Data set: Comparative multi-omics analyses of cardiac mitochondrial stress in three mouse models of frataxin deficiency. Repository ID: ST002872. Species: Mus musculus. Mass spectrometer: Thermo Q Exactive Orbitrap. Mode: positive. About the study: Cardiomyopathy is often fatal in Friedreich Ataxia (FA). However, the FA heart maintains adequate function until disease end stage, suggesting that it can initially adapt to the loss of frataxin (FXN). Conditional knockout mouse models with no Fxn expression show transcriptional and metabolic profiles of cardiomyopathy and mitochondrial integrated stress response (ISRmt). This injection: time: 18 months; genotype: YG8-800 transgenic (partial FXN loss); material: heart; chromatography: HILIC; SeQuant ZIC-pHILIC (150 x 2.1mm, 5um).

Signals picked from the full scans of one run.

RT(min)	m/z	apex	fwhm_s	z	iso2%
17.84	139.086	4.6e4	387	-	-
17.84	262.977	3.4e4	90	-	-
17.84	304.003	2.8e4	77	-	-
17.84	140.070	2.6e4	19	-	-
17.84	394.300	2.3e4	108	-	-
17.88	452.880	7.1e4	112	-	-
17.88	404.907	3.3e4	55	-	-
17.88	296.918	2.3e4	58	-	-
17.91	222.000	8.0e4	153	-	-
17.91	198.001	6.6e4	153	-	-
17.91	307.018	4.3e4	74	-	-
17.91	260.959	2.7e4	61	-	-
17.93	186.995	5.0e4	74	-	-
17.93	228.064	4.6e4	125	-	-
17.95	204.044	1.2e5	118	-	-
17.95	144.927	5.9e4	87	-	-
17.95	185.050	4.4e4	122	-	-
17.95	315.970	3.8e4	85	-	-
17.95	216.011	2.9e4	122	-	-
17.97	203.060	1.9e5	121	1	-
17.97	374.903	1.2e5	90	1	-
17.97	162.034	1.2e5	109	-	-
17.97	264.011	6.3e4	138	-	-
17.97	296.926	5.0e4	81	-	-
17.97	245.071	4.3e4	117	-	-
17.97	143.039	3.4e4	70	-	-
17.97	258.022	2.8e4	120	-	-
18.02	329.005	4.7e4	251	-	-
18.04	225.072	2.0e5	8	-	-
18.04	183.061	1.6e5	10	1	16
18.04	166.051	1.1e5	12	1	-
18.04	206.027	9.0e4	10	-	-
18.04	247.004	8.1e4	11	-	-
18.04	164.067	2.3e4	10	-	-
18.06	241.049	1.1e5	10	1	-
18.06	199.039	5.3e4	12	-	-
18.06	202.056	3.8e4	18	-	-
18.06	152.057	2.6e4	14	-	-
18.06	262.981	2.5e4	11	-	-
18.09	222.055	2.2e5	11	1	-
